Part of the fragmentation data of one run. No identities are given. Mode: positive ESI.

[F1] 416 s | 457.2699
mz 114.102 intens 7 | mz 133.081 intens 7 | mz 133.105 intens 5 | mz 172.952 intens 6 | mz 176.993 intens 21 | mz 184.070 intens 7 | mz 195.122 intens 5 | mz 216.134 intens 5 | mz 228.974 intens 9 | mz 239.230 intens 5 | mz 266.285 intens 9 | mz 267.285 intens 10 | mz 270.929 intens 5 | mz 284.292 intens 5 | mz 337.260 intens 6 | mz 363.304 intens 9 | mz 364.967 intens 7 | mz 375.249 intens 5 | mz 393.732 intens 6 | mz 399.223 intens 26 | mz 417.237 intens 100 | mz 418.246 intens 7 | mz 420.204 intens 7 | mz 432.211 intens 6 | mz 434.203 intens 6 | mz 437.176 intens 8 | mz 439.298 intens 5 | mz 451.200 intens 8

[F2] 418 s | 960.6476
mz 105.109 intens 7 | mz 184.071 intens 13 | mz 185.081 intens 5 | mz 199.183 intens 5 | mz 333.157 intens 6 | mz 403.191 intens 7 | mz 419.071 intens 5 | mz 439.304 intens 10 | mz 480.344 intens 29 | mz 481.306 intens 6 | mz 482.325 intens 6 | mz 488.748 intens 6 | mz 507.306 intens 6 | mz 522.354 intens 100 | mz 523.353 intens 17 | mz 523.736 intens 8 | mz 524.359 intens 11 | mz 531.274 intens 7 | mz 536.751 intens 5 | mz 544.331 intens 12 | mz 545.335 intens 7 | mz 601.503 intens 5 | mz 604.544 intens 5 | mz 730.941 intens 6 | mz 771.407 intens 6 | mz 798.604 intens 5 | mz 823.439 intens 5 | mz 901.490 intens 6

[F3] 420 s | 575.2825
mz 104.107 intens 2 | mz 107.009 intens 4 | mz 154.939 intens 2 | mz 155.145 intens 3 | mz 173.000 intens 5 | mz 184.072 intens 17 | mz 185.061 intens 2 | mz 246.094 intens 3 | mz 254.071 intens 3 | mz 318.310 intens 2 | mz 322.257 intens 2 | mz 372.954 intens 2 | mz 415.807 intens 4 | mz 426.050 intens 2 | mz 443.096 intens 2 | mz 455.331 intens 13 | mz 456.330 intens 3 | mz 456.377 intens 2 | mz 459.245 intens 4 | mz 483.229 intens 2 | mz 487.251 intens 3 | mz 492.276 intens 2 | mz 493.160 intens 2 | mz 525.225 intens 3 | mz 529.833 intens 2 | mz 555.374 intens 2 | mz 573.372 intens 3 | mz 575.283 intens 100

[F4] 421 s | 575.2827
mz 104.106 intens 27 | mz 110.072 intens 3 | mz 111.081 intens 3 | mz 120.971 intens 3 | mz 133.096 intens 3 | mz 139.109 intens 3 | mz 177.032 intens 3 | mz 181.025 intens 3 | mz 184.072 intens 80 | mz 185.074 intens 6 | mz 186.075 intens 9 | mz 191.019 intens 3 | mz 251.149 intens 3 | mz 258.113 intens 6 | mz 259.115 intens 5 | mz 261.132 intens 3 | mz 265.064 intens 3 | mz 285.018 intens 3 | mz 305.101 intens 4 | mz 326.192 intens 3 | mz 334.230 intens 3 | mz 345.094 intens 3 | mz 455.324 intens 3 | mz 455.345 intens 4 | mz 554.355 intens 3 | mz 572.362 intens 7 | mz 573.377 intens 7 | mz 575.283 intens 100

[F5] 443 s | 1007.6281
mz 341.307 intens 22 | mz 342.309 intens 5 | mz 421.262 intens 3 | mz 464.312 intens 19 | mz 465.315 intens 5 | mz 482.323 intens 100 | mz 483.324 intens 23 | mz 484.329 intens 4 | mz 524.373 intens 4 | mz 526.302 intens 9

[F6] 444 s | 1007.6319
mz 104.107 intens 4 | mz 184.075 intens 5 | mz 341.306 intens 14 | mz 342.313 intens 2 | mz 464.307 intens 5 | mz 465.323 intens 2 | mz 482.322 intens 46 | mz 483.327 intens 13 | mz 508.300 intens 2 | mz 524.371 intens 100 | mz 525.373 intens 33 | mz 526.290 intens 4 | mz 526.376 intens 5

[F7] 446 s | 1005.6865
mz 341.301 intens 7 | mz 464.309 intens 3 | mz 482.322 intens 15 | mz 483.328 intens 2 | mz 524.369 intens 100 | mz 524.597 intens 2 | mz 525.373 intens 36 | mz 526.380 intens 7 | mz 546.359 intens 3 | mz 547.354 intens 3

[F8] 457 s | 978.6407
mz 155.010 intens 4 | mz 312.324 intens 4 | mz 448.318 intens 3 | mz 449.332 intens 2 | mz 466.328 intens 100 | mz 467.331 intens 24 | mz 510.290 intens 4 | mz 510.389 intens 47 | mz 511.290 intens 4 | mz 511.393 intens 9

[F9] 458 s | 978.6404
mz 104.107 intens 10 | mz 136.073 intens 6 | mz 168.062 intens 5 | mz 169.131 intens 4 | mz 184.073 intens 8 | mz 204.085 intens 5 | mz 216.005 intens 5 | mz 312.321 intens 14 | mz 314.326 intens 6 | mz 357.201 intens 5 | mz 423.288 intens 5 | mz 448.309 intens 12 | mz 466.328 intens 100 | mz 467.328 intens 35 | mz 468.340 intens 6 | mz 508.364 intens 10 | mz 509.380 intens 10 | mz 510.389 intens 55 | mz 511.395 intens 14 | mz 512.407 intens 11 | mz 535.302 intens 4 | mz 557.262 intens 5 | mz 631.549 intens 5 | mz 632.629 intens 6 | mz 651.642 intens 5 | mz 788.646 intens 5 | mz 849.500 intens 5 | mz 869.376 intens 4

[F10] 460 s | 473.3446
mz 120.077 intens 9 | mz 163.139 intens 6 | mz 165.088 intens 7 | mz 196.923 intens 6 | mz 246.982 intens 7 | mz 253.037 intens 5 | mz 294.318 intens 6 | mz 301.987 intens 5 | mz 317.038 intens 9 | mz 321.219 intens 6 | mz 324.325 intens 5 | mz 360.018 intens 7 | mz 428.087 intens 5 | mz 471.227 intens 8 | mz 473.343 intens 100

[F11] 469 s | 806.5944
mz 86.099 intens 3 | mz 97.098 intens 5 | mz 137.140 intens 3 | mz 146.985 intens 3 | mz 147.117 intens 3 | mz 184.073 intens 100 | mz 185.079 intens 8 | mz 337.274 intens 5 | mz 339.302 intens 3 | mz 361.270 intens 11 | mz 362.273 intens 7 | mz 363.281 intens 6 | mz 389.294 intens 4 | mz 391.320 intens 4 | mz 418.328 intens 3 | mz 446.336 intens 5 | mz 603.540 intens 4 | mz 605.550 intens 11 | mz 606.551 intens 6 | mz 619.518 intens 3 | mz 619.572 intens 3 | mz 623.509 intens 6 | mz 627.546 intens 4 | mz 665.573 intens 3 | mz 740.419 intens 3 | mz 747.485 intens 5 | mz 749.496 intens 4 | mz 751.525 intens 8

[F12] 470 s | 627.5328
mz 138.059 intens 7 | mz 184.075 intens 16 | mz 203.181 intens 8 | mz 204.087 intens 9 | mz 226.125 intens 10 | mz 238.068 intens 8 | mz 264.267 intens 42 | mz 266.280 intens 11 | mz 267.269 intens 8 | mz 274.087 intens 7 | mz 286.023 intens 7 | mz 331.204 intens 6 | mz 341.299 intens 10 | mz 341.326 intens 7 | mz 347.253 intens 7 | mz 348.154 intens 7 | mz 505.221 intens 5 | mz 545.402 intens 100 | mz 545.503 intens 7 | mz 546.405 intens 38 | mz 547.407 intens 14

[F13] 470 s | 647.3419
mz 123.079 intens 7 | mz 138.080 intens 7 | mz 184.071 intens 48 | mz 246.148 intens 5 | mz 264.272 intens 6 | mz 278.108 intens 6 | mz 285.250 intens 5 | mz 286.245 intens 5 | mz 345.234 intens 5 | mz 349.295 intens 5 | mz 399.083 intens 4 | mz 432.100 intens 5 | mz 469.966 intens 4 | mz 480.743 intens 5 | mz 527.396 intens 8 | mz 529.201 intens 7 | mz 600.311 intens 5 | mz 622.422 intens 5 | mz 632.033 intens 4 | mz 647.339 intens 100

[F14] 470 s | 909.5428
mz 184.071 intens 42 | mz 185.076 intens 8 | mz 268.287 intens 10 | mz 283.018 intens 100 | mz 301.141 intens 7 | mz 342.208 intens 10 | mz 534.216 intens 7 | mz 624.499 intens 8 | mz 625.276 intens 10 | mz 627.537 intens 9 | mz 628.534 intens 12 | mz 629.547 intens 41 | mz 630.556 intens 22 | mz 631.558 intens 15 | mz 649.531 intens 14 | mz 650.524 intens 8 | mz 651.528 intens 11 | mz 653.553 intens 8 | mz 655.530 intens 9 | mz 787.505 intens 9 | mz 807.506 intens 9 | mz 809.827 intens 7 | mz 811.602 intens 11 | mz 844.175 intens 13 | mz 901.158 intens 9 | mz 906.764 intens 7 | mz 907.548 intens 8 | mz 909.540 intens 59

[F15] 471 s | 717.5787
mz 79.055 intens 3 | mz 81.073 intens 4 | mz 109.100 intens 4 | mz 120.085 intens 3 | mz 125.130 intens 2 | mz 149.129 intens 2 | mz 184.073 intens 100 | mz 184.123 intens 2 | mz 185.077 intens 3 | mz 186.074 intens 2 | mz 258.154 intens 2 | mz 264.263 intens 3 | mz 292.103 intens 3 | mz 308.291 intens 3 | mz 313.267 intens 3 | mz 337.267 intens 5 | mz 338.283 intens 3 | mz 339.291 intens 15 | mz 340.289 intens 2 | mz 378.270 intens 4 | mz 573.518 intens 2 | mz 577.522 intens 32 | mz 578.529 intens 12 | mz 579.526 intens 3 | mz 603.544 intens 2 | mz 617.365 intens 3 | mz 635.458 intens 2 | mz 666.857 intens 3

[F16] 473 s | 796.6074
mz 184.072 intens 100 | mz 185.076 intens 5 | mz 204.083 intens 11 | mz 221.135 intens 3 | mz 282.173 intens 3 | mz 366.137 intens 16 | mz 367.143 intens 4 | mz 520.506 intens 4 | mz 605.551 intens 4 | mz 606.568 intens 5 | mz 607.550 intens 15 | mz 608.567 intens 6 | mz 613.553 intens 5 | mz 625.518 intens 4 | mz 653.547 intens 4 | mz 654.564 intens 3 | mz 655.566 intens 7 | mz 656.574 intens 5 | mz 657.591 intens 4 | mz 662.883 intens 3 | mz 731.252 intens 4 | mz 735.521 intens 4 | mz 767.467 intens 3 | mz 788.586 intens 3 | mz 792.611 intens 4 | mz 793.588 intens 4 | mz 794.591 intens 13 | mz 796.608 intens 16

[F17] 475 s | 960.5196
mz 86.097 intens 9 | mz 184.077 intens 8 | mz 237.121 intens 100 | mz 319.138 intens 21 | mz 441.226 intens 8 | mz 537.753 intens 8 | mz 555.260 intens 8 | mz 563.339 intens 8 | mz 627.562 intens 8 | mz 683.307 intens 13 | mz 685.859 intens 10 | mz 704.297 intens 11 | mz 742.401 intens 10 | mz 756.566 intens 7 | mz 782.405 intens 10 | mz 832.199 intens 9 | mz 833.416 intens 7 | mz 837.625 intens 9 | mz 866.478 intens 9 | mz 878.008 intens 8 | mz 881.150 intens 18 | mz 881.477 intens 10 | mz 889.992 intens 27 | mz 890.508 intens 7 | mz 930.514 intens 15 | mz 931.545 intens 8 | mz 953.830 intens 9 | mz 955.544 intens 12

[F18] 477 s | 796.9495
mz 168.065 intens 4 | mz 169.065 intens 3 | mz 184.073 intens 100 | mz 185.081 intens 4 | mz 191.143 intens 3 | mz 204.087 intens 10 | mz 215.136 intens 3 | mz 264.264 intens 5 | mz 366.140 intens 28 | mz 367.146 intens 3 | mz 474.403 intens 3 | mz 520.512 intens 3 | mz 521.509 intens 3 | mz 606.554 intens 3 | mz 607.559 intens 6 | mz 608.565 intens 6 | mz 609.558 intens 5 | mz 613.561 intens 3 | mz 653.552 intens 3 | mz 655.565 intens 8 | mz 656.566 intens 6 | mz 657.586 intens 4 | mz 658.597 intens 3 | mz 735.526 intens 3 | mz 762.604 intens 4 | mz 791.435 intens 3 | mz 793.568 intens 3 | mz 794.615 intens 16

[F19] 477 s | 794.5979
mz 86.096 intens 4 | mz 98.984 intens 4 | mz 138.058 intens 7 | mz 168.063 intens 5 | mz 184.073 intens 93 | mz 185.076 intens 10 | mz 186.078 intens 3 | mz 204.089 intens 8 | mz 264.267 intens 3 | mz 265.255 intens 8 | mz 266.252 intens 4 | mz 339.288 intens 7 | mz 340.289 intens 11 | mz 342.307 intens 4 | mz 352.287 intens 9 | mz 353.281 intens 5 | mz 354.285 intens 3 | mz 355.295 intens 4 | mz 366.148 intens 6 | mz 605.550 intens 100 | mz 606.550 intens 97 | mz 607.558 intens 37 | mz 608.558 intens 10 | mz 651.567 intens 4 | mz 655.565 intens 10 | mz 656.575 intens 3 | mz 737.531 intens 3 | mz 794.602 intens 6

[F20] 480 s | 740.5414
mz 184.072 intens 57 | mz 185.071 intens 7 | mz 186.078 intens 11 | mz 187.082 intens 4 | mz 240.238 intens 6 | mz 263.236 intens 7 | mz 265.247 intens 7 | mz 313.275 intens 7 | mz 330.293 intens 4 | mz 339.289 intens 5 | mz 340.295 intens 6 | mz 362.276 intens 5 | mz 363.288 intens 15 | mz 368.282 intens 5 | mz 378.280 intens 6 | mz 498.359 intens 7 | mz 538.550 intens 5 | mz 545.320 intens 6 | mz 589.424 intens 6 | mz 599.501 intens 19 | mz 603.534 intens 100 | mz 604.535 intens 5 | mz 643.350 intens 7 | mz 680.500 intens 7 | mz 683.481 intens 6 | mz 715.410 intens 6 | mz 736.584 intens 5 | mz 738.396 intens 5

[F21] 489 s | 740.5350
mz 111.117 intens 5 | mz 133.099 intens 3 | mz 135.114 intens 5 | mz 146.979 intens 7 | mz 149.134 intens 5 | mz 164.004 intens 4 | mz 184.074 intens 44 | mz 185.077 intens 12 | mz 263.238 intens 7 | mz 265.250 intens 4 | mz 281.304 intens 4 | mz 282.280 intens 4 | mz 330.295 intens 4 | mz 335.252 intens 5 | mz 361.269 intens 7 | mz 363.290 intens 9 | mz 464.316 intens 4 | mz 575.855 intens 5 | mz 599.506 intens 16 | mz 600.513 intens 8 | mz 601.519 intens 6 | mz 601.555 intens 4 | mz 603.356 intens 4 | mz 603.532 intens 100 | mz 604.531 intens 19 | mz 605.554 intens 5 | mz 669.367 intens 5 | mz 683.496 intens 4

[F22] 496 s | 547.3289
mz 147.078 intens 9 | mz 184.103 intens 8 | mz 239.989 intens 10 | mz 257.258 intens 5 | mz 269.095 intens 6 | mz 319.109 intens 31 | mz 320.110 intens 12 | mz 342.313 intens 9 | mz 375.171 intens 100 | mz 376.180 intens 21 | mz 378.141 intens 7 | mz 378.413 intens 16 | mz 381.138 intens 7 | mz 396.421 intens 7 | mz 431.231 intens 13 | mz 432.231 intens 9 | mz 433.232 intens 9 | mz 487.299 intens 12 | mz 506.436 intens 7

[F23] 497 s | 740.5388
mz 95.078 intens 7 | mz 96.104 intens 5 | mz 146.980 intens 6 | mz 184.074 intens 100 | mz 185.075 intens 15 | mz 188.095 intens 6 | mz 239.231 intens 5 | mz 267.270 intens 5 | mz 283.283 intens 6 | mz 306.276 intens 6 | mz 308.296 intens 7 | mz 311.247 intens 5 | mz 313.294 intens 6 | mz 337.268 intens 8 | mz 363.290 intens 8 | mz 375.165 intens 6 | mz 537.511 intens 9 | mz 538.371 intens 5 | mz 559.503 intens 5 | mz 560.531 intens 9 | mz 599.504 intens 14 | mz 599.551 intens 11 | mz 600.509 intens 9 | mz 603.534 intens 92 | mz 604.535 intens 7 | mz 683.466 intens 5 | mz 683.496 intens 6 | mz 684.462 intens 6

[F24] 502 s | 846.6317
mz 125.140 intens 5 | mz 135.113 intens 5 | mz 146.981 intens 15 | mz 155.180 intens 7 | mz 184.072 intens 100 | mz 185.076 intens 9 | mz 197.153 intens 4 | mz 203.175 intens 4 | mz 284.298 intens 4 | mz 396.362 intens 5 | mz 560.333 intens 5 | mz 604.558 intens 5 | mz 635.455 intens 4 | mz 641.586 intens 5 | mz 643.599 intens 7 | mz 659.606 intens 9 | mz 660.622 intens 7 | mz 662.620 intens 5 | mz 663.562 intens 6 | mz 664.558 intens 4 | mz 787.558 intens 8 | mz 789.572 intens 15 | mz 789.649 intens 5 | mz 790.574 intens 19 | mz 791.614 intens 5 | mz 808.005 intens 4 | mz 844.722 intens 4 | mz 846.634 intens 19

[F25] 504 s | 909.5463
mz 120.964 intens 10 | mz 184.071 intens 100 | mz 185.070 intens 10 | mz 283.021 intens 69 | mz 338.180 intens 6 | mz 353.102 intens 6 | mz 398.314 intens 6 | mz 443.262 intens 6 | mz 577.439 intens 35 | mz 579.462 intens 7 | mz 581.306 intens 6 | mz 598.335 intens 8 | mz 606.545 intens 6 | mz 627.543 intens 9 | mz 628.536 intens 23 | mz 629.545 intens 21 | mz 630.548 intens 25 | mz 642.458 intens 8 | mz 649.548 intens 12 | mz 700.668 intens 9 | mz 723.666 intens 6 | mz 795.614 intens 7 | mz 836.622 intens 8 | mz 849.644 intens 8 | mz 906.713 intens 13 | mz 906.769 intens 14 | mz 907.709 intens 7 | mz 909.550 intens 21

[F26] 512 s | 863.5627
mz 97.092 intens 5 | mz 119.079 intens 7 | mz 147.003 intens 5 | mz 184.071 intens 65 | mz 207.991 intens 6 | mz 248.240 intens 5 | mz 263.240 intens 7 | mz 265.246 intens 8 | mz 266.255 intens 5 | mz 282.277 intens 5 | mz 341.300 intens 5 | mz 355.297 intens 6 | mz 389.306 intens 6 | mz 392.377 intens 5 | mz 396.259 intens 5 | mz 502.388 intens 10 | mz 601.513 intens 15 | mz 603.529 intens 100 | mz 604.533 intens 45 | mz 604.581 intens 14 | mz 604.641 intens 5 | mz 605.543 intens 57 | mz 606.544 intens 11 | mz 721.637 intens 5 | mz 794.627 intens 5 | mz 859.623 intens 6 | mz 859.744 intens 5 | mz 861.612 intens 5

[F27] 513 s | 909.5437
mz 93.068 intens 7 | mz 124.997 intens 6 | mz 130.060 intens 8 | mz 133.090 intens 6 | mz 137.126 intens 7 | mz 175.074 intens 6 | mz 184.072 intens 100 | mz 265.003 intens 6 | mz 283.018 intens 43 | mz 343.310 intens 8 | mz 563.461 intens 6 | mz 605.549 intens 5 | mz 627.537 intens 17 | mz 628.534 intens 12 | mz 629.542 intens 24 | mz 630.541 intens 18 | mz 631.559 intens 11 | mz 649.508 intens 15 | mz 653.543 intens 8 | mz 768.536 intens 5 | mz 790.430 intens 7 | mz 791.528 intens 6 | mz 847.653 intens 10 | mz 889.396 intens 6 | mz 905.704 intens 11 | mz 906.728 intens 20 | mz 907.738 intens 13 | mz 909.548 intens 32

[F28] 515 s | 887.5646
mz 86.098 intens 5 | mz 111.110 intens 5 | mz 121.106 intens 8 | mz 151.149 intens 4 | mz 155.012 intens 5 | mz 184.072 intens 43 | mz 267.267 intens 11 | mz 283.017 intens 27 | mz 284.023 intens 8 | mz 287.235 intens 6 | mz 293.103 intens 5 | mz 299.226 intens 5 | mz 340.293 intens 6 | mz 341.304 intens 48 | mz 358.243 intens 5 | mz 361.268 intens 5 | mz 583.342 intens 7 | mz 603.524 intens 6 | mz 612.739 intens 4 | mz 625.514 intens 5 | mz 627.532 intens 100 | mz 628.538 intens 52 | mz 629.549 intens 69 | mz 630.558 intens 28 | mz 631.559 intens 12 | mz 883.761 intens 5 | mz 885.568 intens 4 | mz 885.749 intens 5

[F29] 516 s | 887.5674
mz 131.089 intens 5 | mz 151.143 intens 4 | mz 171.110 intens 3 | mz 174.028 intens 3 | mz 184.072 intens 45 | mz 185.077 intens 5 | mz 185.101 intens 4 | mz 186.081 intens 3 | mz 283.020 intens 14 | mz 341.303 intens 33 | mz 342.304 intens 5 | mz 343.318 intens 3 | mz 351.172 intens 4 | mz 422.280 intens 3 | mz 453.339 intens 4 | mz 609.514 intens 3 | mz 625.506 intens 4 | mz 627.532 intens 100 | mz 628.537 intens 33 | mz 629.082 intens 4 | mz 629.551 intens 47 | mz 630.551 intens 23 | mz 631.571 intens 6 | mz 883.738 intens 4 | mz 884.738 intens 7 | mz 885.536 intens 3 | mz 885.750 intens 6 | mz 887.574 intens 5

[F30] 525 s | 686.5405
mz 178.109 intens 6 | mz 184.074 intens 100 | mz 184.122 intens 7 | mz 189.165 intens 4 | mz 283.172 intens 6 | mz 291.138 intens 7 | mz 297.191 intens 8 | mz 303.052 intens 7 | mz 312.335 intens 6 | mz 343.312 intens 5 | mz 446.261 intens 4 | mz 569.321 intens 6 | mz 584.369 intens 6 | mz 618.463 intens 5 | mz 625.418 intens 4 | mz 668.372 intens 5 | mz 670.514 intens 5

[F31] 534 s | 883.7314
mz 143.009 intens 2 | mz 146.977 intens 2 | mz 184.073 intens 100 | mz 184.110 intens 4 | mz 185.075 intens 13 | mz 186.079 intens 5 | mz 240.241 intens 2 | mz 283.021 intens 10 | mz 341.302 intens 6 | mz 604.537 intens 3 | mz 605.567 intens 2 | mz 625.518 intens 3 | mz 627.531 intens 17 | mz 628.533 intens 4 | mz 879.720 intens 3 | mz 880.704 intens 9 | mz 881.610 intens 7 | mz 881.712 intens 7 | mz 883.719 intens 4

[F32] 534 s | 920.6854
mz 89.060 intens 20 | mz 184.078 intens 100 | mz 231.100 intens 15 | mz 353.213 intens 15 | mz 372.141 intens 22 | mz 532.447 intens 14 | mz 565.509 intens 18 | mz 590.378 intens 20 | mz 622.372 intens 15 | mz 654.535 intens 17 | mz 657.584 intens 34 | mz 659.237 intens 17 | mz 673.031 intens 20 | mz 680.428 intens 19 | mz 724.374 intens 15 | mz 738.490 intens 15 | mz 801.649 intens 15 | mz 884.550 intens 14 | mz 916.555 intens 17 | mz 920.685 intens 77

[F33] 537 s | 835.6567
mz 146.981 intens 10 | mz 184.072 intens 100 | mz 185.077 intens 9 | mz 186.074 intens 4 | mz 207.996 intens 4 | mz 361.268 intens 15 | mz 363.287 intens 9 | mz 364.288 intens 3 | mz 389.298 intens 3 | mz 650.510 intens 3 | mz 651.530 intens 7 | mz 652.539 intens 3 | mz 652.600 intens 11 | mz 653.542 intens 10 | mz 653.612 intens 3 | mz 693.620 intens 4 | mz 695.627 intens 8 | mz 773.524 intens 4 | mz 775.523 intens 5 | mz 776.535 intens 3 | mz 776.593 intens 10 | mz 777.530 intens 12 | mz 777.580 intens 8 | mz 778.579 intens 5 | mz 832.591 intens 4 | mz 832.723 intens 4 | mz 833.602 intens 4 | mz 835.660 intens 6

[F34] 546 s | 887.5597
mz 173.135 intens 5 | mz 184.072 intens 100 | mz 185.075 intens 17 | mz 203.179 intens 7 | mz 215.174 intens 5 | mz 267.266 intens 7 | mz 283.014 intens 18 | mz 341.305 intens 13 | mz 342.314 intens 5 | mz 343.312 intens 9 | mz 344.267 intens 5 | mz 411.155 intens 5 | mz 625.531 intens 7 | mz 626.518 intens 6 | mz 627.529 intens 40 | mz 628.536 intens 44 | mz 629.550 intens 36 | mz 630.554 intens 14 | mz 631.570 intens 9 | mz 706.645 intens 7 | mz 726.545 intens 5 | mz 768.583 intens 5 | mz 769.592 intens 5 | mz 826.938 intens 7 | mz 884.741 intens 22 | mz 885.547 intens 8 | mz 885.743 intens 10 | mz 887.569 intens 8

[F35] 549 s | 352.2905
mz 104.105 intens 7 | mz 125.000 intens 21 | mz 125.020 intens 10 | mz 150.134 intens 7 | mz 170.186 intens 8 | mz 184.072 intens 100 | mz 185.079 intens 4 | mz 185.140 intens 6 | mz 219.205 intens 7 | mz 245.143 intens 7 | mz 257.264 intens 5 | mz 264.269 intens 68 | mz 265.273 intens 16 | mz 310.326 intens 6

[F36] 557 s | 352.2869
mz 93.069 intens 8 | mz 124.996 intens 16 | mz 184.073 intens 100 | mz 185.070 intens 8 | mz 208.204 intens 7 | mz 258.269 intens 5 | mz 264.267 intens 73 | mz 265.234 intens 9 | mz 265.267 intens 11 | mz 266.273 intens 6 | mz 296.184 intens 8 | mz 310.310 intens 6

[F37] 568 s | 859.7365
mz 184.073 intens 100 | mz 185.077 intens 12 | mz 855.709 intens 5 | mz 856.716 intens 11 | mz 857.715 intens 8

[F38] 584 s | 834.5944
mz 146.981 intens 5 | mz 184.072 intens 100 | mz 185.074 intens 5 | mz 236.237 intens 10 | mz 254.251 intens 2 | mz 264.266 intens 11 | mz 282.279 intens 4 | mz 330.287 intens 2 | mz 361.273 intens 11 | mz 362.272 intens 3 | mz 474.465 intens 10 | mz 475.471 intens 2 | mz 476.472 intens 3 | mz 492.477 intens 35 | mz 493.480 intens 15 | mz 649.513 intens 3 | mz 695.614 intens 2 | mz 773.500 intens 3 | mz 776.592 intens 3 | mz 816.581 intens 7 | mz 831.696 intens 4 | mz 832.578 intens 5 | mz 834.594 intens 4

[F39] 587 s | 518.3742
mz 184.071 intens 12 | mz 236.126 intens 5 | mz 249.068 intens 8 | mz 305.128 intens 16 | mz 306.135 intens 5 | mz 361.193 intens 100 | mz 362.202 intens 23 | mz 417.251 intens 37 | mz 418.268 intens 19 | mz 473.315 intens 15 | mz 474.311 intens 6

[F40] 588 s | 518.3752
mz 133.098 intens 10 | mz 184.068 intens 7 | mz 185.081 intens 8 | mz 193.094 intens 7 | mz 215.174 intens 5 | mz 249.079 intens 7 | mz 305.134 intens 37 | mz 306.127 intens 5 | mz 314.069 intens 7 | mz 337.281 intens 8 | mz 361.193 intens 100 | mz 362.190 intens 15 | mz 363.179 intens 9 | mz 417.255 intens 22 | mz 419.261 intens 9 | mz 431.326 intens 7 | mz 473.295 intens 7 | mz 474.319 intens 5

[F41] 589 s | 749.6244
mz 184.073 intens 100 | mz 185.076 intens 10 | mz 307.294 intens 2 | mz 361.272 intens 23 | mz 362.276 intens 4 | mz 392.292 intens 5 | mz 605.552 intens 12 | mz 606.553 intens 8 | mz 611.541 intens 4 | mz 746.582 intens 4 | mz 747.583 intens 2 | mz 749.620 intens 2

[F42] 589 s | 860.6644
mz 184.072 intens 100 | mz 185.076 intens 16 | mz 186.075 intens 2 | mz 262.253 intens 11 | mz 500.487 intens 3 | mz 518.489 intens 12 | mz 519.498 intens 6 | mz 520.498 intens 4 | mz 842.592 intens 3 | mz 856.718 intens 7 | mz 857.717 intens 8 | mz 858.619 intens 4 | mz 858.720 intens 8

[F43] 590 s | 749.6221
mz 184.072 intens 100 | mz 185.076 intens 8 | mz 203.179 intens 2 | mz 307.299 intens 3 | mz 361.273 intens 24 | mz 362.278 intens 3 | mz 392.289 intens 6 | mz 605.549 intens 10 | mz 606.549 intens 8 | mz 611.537 intens 3 | mz 746.598 intens 2 | mz 749.623 intens 2

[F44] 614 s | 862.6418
mz 184.072 intens 100 | mz 184.114 intens 13 | mz 185.078 intens 4 | mz 207.989 intens 4 | mz 224.108 intens 4 | mz 389.307 intens 6 | mz 476.388 intens 4 | mz 489.243 intens 6 | mz 503.422 intens 5 | mz 595.483 intens 5 | mz 603.536 intens 6 | mz 604.553 intens 4 | mz 660.212 intens 4 | mz 676.529 intens 4 | mz 677.532 intens 4 | mz 677.623 intens 4 | mz 745.609 intens 5 | mz 791.603 intens 4 | mz 792.622 intens 6 | mz 793.575 intens 5 | mz 796.501 intens 4 | mz 797.647 intens 4 | mz 858.582 intens 6 | mz 858.716 intens 4 | mz 859.603 intens 8 | mz 860.624 intens 6 | mz 862.640 intens 12

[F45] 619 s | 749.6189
mz 184.071 intens 100 | mz 185.074 intens 12 | mz 186.075 intens 3 | mz 361.270 intens 32 | mz 362.277 intens 5 | mz 387.285 intens 5 | mz 392.287 intens 9 | mz 605.547 intens 9 | mz 606.549 intens 4 | mz 611.532 intens 3 | mz 746.590 intens 5

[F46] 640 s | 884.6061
mz 184.073 intens 39 | mz 185.076 intens 6 | mz 186.078 intens 3 | mz 820.624 intens 4 | mz 843.999 intens 4 | mz 881.693 intens 4 | mz 882.078 intens 3 | mz 882.729 intens 7 | mz 884.605 intens 100

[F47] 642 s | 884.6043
mz 184.073 intens 32 | mz 185.078 intens 13 | mz 186.076 intens 3 | mz 292.998 intens 4 | mz 467.371 intens 4 | mz 590.458 intens 3 | mz 640.485 intens 3 | mz 700.557 intens 4 | mz 723.581 intens 2 | mz 850.654 intens 3 | mz 880.752 intens 2 | mz 881.710 intens 9 | mz 884.597 intens 100

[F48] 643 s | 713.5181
mz 148.119 intens 7 | mz 151.145 intens 8 | mz 184.070 intens 60 | mz 185.080 intens 18 | mz 186.074 intens 7 | mz 229.199 intens 9 | mz 319.259 intens 7 | mz 339.286 intens 38 | mz 363.303 intens 8 | mz 378.278 intens 13 | mz 541.299 intens 6 | mz 575.495 intens 9 | mz 577.287 intens 7 | mz 713.523 intens 100

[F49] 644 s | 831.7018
mz 86.097 intens 3 | mz 125.000 intens 3 | mz 150.100 intens 3 | mz 184.073 intens 100 | mz 184.109 intens 4 | mz 185.075 intens 18 | mz 186.083 intens 5 | mz 361.270 intens 4 | mz 362.280 intens 3 | mz 363.286 intens 6 | mz 386.285 intens 3 | mz 389.299 intens 3 | mz 395.289 intens 3 | mz 470.262 intens 3 | mz 474.372 intens 3 | mz 524.373 intens 2 | mz 566.452 intens 2 | mz 648.645 intens 3 | mz 649.518 intens 2 | mz 693.780 intens 3 | mz 697.525 intens 2 | mz 760.588 intens 3 | mz 827.685 intens 2 | mz 828.578 intens 3 | mz 828.688 intens 17 | mz 829.688 intens 5 | mz 829.713 intens 5

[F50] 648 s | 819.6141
mz 125.000 intens 6 | mz 176.044 intens 4 | mz 184.074 intens 100 | mz 186.076 intens 6 | mz 197.228 intens 4 | mz 633.511 intens 3 | mz 633.574 intens 3 | mz 638.580 intens 5 | mz 675.528 intens 4 | mz 677.546 intens 4 | mz 757.516 intens 7 | mz 757.562 intens 6 | mz 759.525 intens 9 | mz 760.524 intens 12 | mz 761.561 intens 4 | mz 763.545 intens 4 | mz 764.556 intens 6 | mz 808.576 intens 4 | mz 816.649 intens 3

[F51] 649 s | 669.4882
mz 93.096 intens 5 | mz 227.194 intens 3 | mz 229.206 intens 3 | mz 283.261 intens 3 | mz 349.204 intens 4 | mz 361.292 intens 3 | mz 669.493 intens 100

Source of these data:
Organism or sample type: Homo sapiens
MS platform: maXis
Preparation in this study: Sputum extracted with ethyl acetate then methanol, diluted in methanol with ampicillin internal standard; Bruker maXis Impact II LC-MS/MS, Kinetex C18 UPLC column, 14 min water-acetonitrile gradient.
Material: sputum
Method: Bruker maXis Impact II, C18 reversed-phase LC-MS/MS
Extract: ethyl acetate and methanol
Clinical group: cystic fibrosis
Title: Longitudinal CF Sputum Samples
